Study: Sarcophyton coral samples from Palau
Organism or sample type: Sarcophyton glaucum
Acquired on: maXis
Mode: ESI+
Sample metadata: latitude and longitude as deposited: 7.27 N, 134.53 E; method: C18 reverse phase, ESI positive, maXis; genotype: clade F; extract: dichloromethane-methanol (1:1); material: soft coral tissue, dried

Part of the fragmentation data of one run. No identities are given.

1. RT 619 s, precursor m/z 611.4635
611.4620 100
609.4464 93
355.2144 77
608.4371 69
353.1970 30
356.2168 18
357.2256 11
608.6744 9
609.6683 8
354.2017 7
352.3828 6
323.1845 5
159.0926 5
325.1985 4
351.1843 4
358.2304 4
147.0921 4
353.2369 4

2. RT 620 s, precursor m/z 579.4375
579.4372 100
577.4220 55
323.1864 41
325.2016 17
327.2173 10
324.1906 9
321.1715 9
196.0729 7
576.4363 4
322.1985 3
328.2170 3
133.0724 3
322.1741 3
307.1891 2
171.0907 2
107.0550 2
577.5400 2
276.2168 2

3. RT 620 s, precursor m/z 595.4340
595.4319 100
341.1978 55
337.1661 31
593.4421 27
339.1809 24
342.1991 16
343.2122 16
339.2166 13
592.4787 10
337.2046 9
325.1984 8
340.1863 7
259.1523 7
537.4250 6
592.6761 6
338.1733 5
105.0387 5
159.0932 5

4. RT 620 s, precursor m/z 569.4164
569.4157 100
313.1646 25
567.4376 9
315.1820 7
314.1670 6
311.1863 5
566.4265 2
133.0721 2
161.1082 2
135.0887 2
317.1973 2
313.2599 1
171.0931 1
81.0345 1
203.1597 1
316.1860 1
311.2934 1
93.0378 1

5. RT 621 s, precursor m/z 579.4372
579.4360 100
323.1888 49
577.4220 36
325.2019 30
327.2182 16
321.1715 12
324.1898 9
576.4689 8
326.2053 6
577.4849 6
320.2469 4
109.0697 3
157.0777 3
149.1061 3
159.0936 3
133.0747 3
161.1052 3
322.1818 3

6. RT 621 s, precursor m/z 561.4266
559.4095 100
561.4257 92
559.4658 50
303.2151 12
558.5151 9
302.2735 8
309.2077 8
173.1084 7
558.4749 7
303.1814 7
305.2348 7
159.0936 7
307.1937 6
135.0889 6
304.2229 5
109.0690 5
558.4114 4
303.2738 4

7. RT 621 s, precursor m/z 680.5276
680.5283 100
616.5281 31
438.2950 28
617.5294 11
374.2901 11
677.5231 9
611.4432 8
439.3007 7
678.5364 4
618.5311 4
677.4773 4
375.2956 4
440.2949 3
612.4519 3
265.1956 3
425.2628 3
423.2551 2
195.1159 2

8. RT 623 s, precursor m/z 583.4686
583.4671 100
581.4510 57
329.2336 33
327.2173 23
325.2028 21
580.4410 13
330.2356 6
328.2218 6
324.1899 5
323.1876 4
580.6404 4
326.2046 3
147.0916 3
563.4417 3
173.1089 3
187.1244 2
331.2126 2
580.5110 2

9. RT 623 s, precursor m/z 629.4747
371.2101 100
629.4747 53
372.2138 24
627.4594 24
626.5346 7
373.2205 5
405.2885 4
627.5364 3
265.1619 3
247.1514 2

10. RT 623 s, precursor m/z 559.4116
559.4119 100
557.4483 21
557.4247 19
303.2173 17
556.4434 10
173.1104 7
301.1636 6
278.1982 6
305.2287 5
556.5337 5
109.0728 5
145.0752 5
304.2204 5
301.2026 4
307.1889 4
159.0921 4
119.0566 3
302.2725 3

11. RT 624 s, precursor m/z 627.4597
371.2100 100
372.2137 24
627.4591 19
373.2181 4
265.1618 2
625.4791 1
405.2896 1

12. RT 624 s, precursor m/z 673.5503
673.5489 100
417.3012 53
418.3056 14
671.4860 14
374.2630 4
310.2607 3
670.4669 2
123.0874 2
179.0558 2
137.0417 2
419.3026 2
254.1829 2
611.4613 1
415.2362 1
271.1900 1
349.1913 1
377.3137 1
381.3565 1

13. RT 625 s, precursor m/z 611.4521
609.4488 100
353.1974 30
355.2131 24
608.4338 19
357.2307 13
608.6710 13
352.1875 12
356.2166 10
351.1814 10
609.6688 9
327.2160 6
354.2040 6
253.1789 3
592.5978 3
357.1910 3
131.0607 3
358.2411 2
147.0905 2

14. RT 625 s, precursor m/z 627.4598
371.2102 100
372.2138 24
627.4590 16
373.2168 3

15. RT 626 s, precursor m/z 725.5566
725.5571 100
469.3095 32
722.5583 14
723.5626 11
470.3118 9
416.3125 3
352.3115 3
104.0745 3
685.4383 2
593.5128 2
132.0742 2
471.3106 2
337.2577 2
428.3666 1
686.4471 1
722.4712 1
594.5212 1
121.0706 1

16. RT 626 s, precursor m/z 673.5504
673.5468 100
671.4869 84
417.3010 41
418.3052 11
415.2412 6
670.5547 6
670.5135 4
179.0560 3
414.2488 2
419.3065 2
595.4706 2
416.2440 2
596.4716 2
144.0751 2
147.0906 2
374.2632 2
137.0402 2
149.1058 1

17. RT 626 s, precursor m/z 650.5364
115.0566 100
650.5335 97
395.3195 64
648.5171 48
647.5237 44
396.2457 39
588.4917 34
299.1861 34
377.3070 34
371.2117 32
608.4183 31
349.2285 25
271.1914 19
647.4678 19
266.1568 18
585.4462 17
253.1793 17
359.2964 16

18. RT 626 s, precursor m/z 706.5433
449.2605 100
706.5435 36
450.2634 33
447.2457 17
438.2950 10
642.5466 8
448.2462 7
374.2957 7
703.5696 6
451.2673 5
704.4976 5
643.5529 5
703.5294 5
439.2999 4
97.0686 4
704.5524 3
83.0514 3
644.5458 2

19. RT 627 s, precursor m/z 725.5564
725.5571 100
469.3088 38
722.5584 13
470.3119 10
723.5616 8
104.0761 5
593.5086 3
337.2579 3
471.3158 2
132.0741 1
594.5104 1
497.3396 1
685.4443 1
428.3645 1
95.0540 1
371.2097 1
607.3837 1
133.0741 1

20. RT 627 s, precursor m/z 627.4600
371.2099 100
372.2133 27
627.4598 24
625.4772 16
373.2239 11
84.9944 8
565.4588 6
624.4767 6
624.5150 6
311.2058 4
99.0130 3
369.2285 3
567.4634 3
144.0739 3
297.1889 3
374.2254 3
624.0313 3
566.4575 2

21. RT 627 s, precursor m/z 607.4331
351.1836 100
353.1979 75
607.4335 44
352.1861 20
604.4995 14
354.2024 9
147.0904 5
355.2131 5
181.0793 5
197.1096 5
251.1615 5
133.0739 4
119.0556 4
159.0912 4
605.4974 4
209.1093 4
105.0396 4
171.0923 4

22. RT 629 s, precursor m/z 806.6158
806.6163 100
803.6189 2
184.0524 2
804.6261 1
496.3224 1

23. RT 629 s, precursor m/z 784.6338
276.2536 100
586.5541 33
277.2560 24
604.5670 21
328.3107 18
259.2258 17
587.5574 17
424.3724 15
766.6254 12
588.5660 10
294.2664 10
605.5700 8
767.6243 7
425.3752 5
394.3585 5
406.3604 4
329.3126 4
589.5723 3

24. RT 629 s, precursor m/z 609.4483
609.4484 100
351.1830 31
607.4327 18
353.1981 16
352.1880 7
355.2147 7
354.2010 4
357.2293 2
209.1134 2
147.0908 2
606.4650 1
133.0762 1
323.1858 1
297.1806 1
183.0962 1
195.0958 1
181.0798 1
159.0934 1

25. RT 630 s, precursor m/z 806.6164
806.6164 100
803.6233 2
184.0510 1
804.6306 1
804.6858 1

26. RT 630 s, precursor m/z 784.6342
276.2538 100
586.5534 31
328.3105 20
277.2574 19
604.5640 18
259.2267 16
424.3712 16
587.5584 14
766.6219 12
294.2664 9
588.5668 9
605.5709 8
767.6284 6
425.3745 5
394.3586 4
329.3138 4
589.5748 4
260.2309 3

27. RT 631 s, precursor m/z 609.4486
609.4493 100
351.1828 25
353.1988 22
607.4371 15
355.2136 9
352.1852 6
357.2290 5
325.2057 4
354.2001 3
181.0785 2
145.0747 2
327.2153 2
133.0747 2
171.0941 2
356.2207 2
183.0952 2
147.0903 1
199.0915 1

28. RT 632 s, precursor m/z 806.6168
806.6167 100
803.6237 3
804.6121 2
804.6917 1
184.0505 1
802.6220 1
104.0744 1
165.0661 1

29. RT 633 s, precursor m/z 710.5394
710.5387 100
454.2914 48
455.2953 16
708.5612 8
707.5425 4
452.3094 3
607.3954 2
456.2899 2
707.4596 2
663.4581 2
428.3682 2
644.5674 2
551.3265 2
457.2884 2
251.1439 2
653.4792 2
495.2578 2
649.4830 2

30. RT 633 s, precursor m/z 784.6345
276.2535 100
586.5540 31
277.2559 24
328.3085 16
604.5651 15
259.2259 14
781.5829 14
424.3698 13
294.2672 11
588.5607 11
782.5623 10
587.5629 10
767.6324 9
184.0499 8
605.5733 8
361.2678 6
425.3793 6
782.6559 6
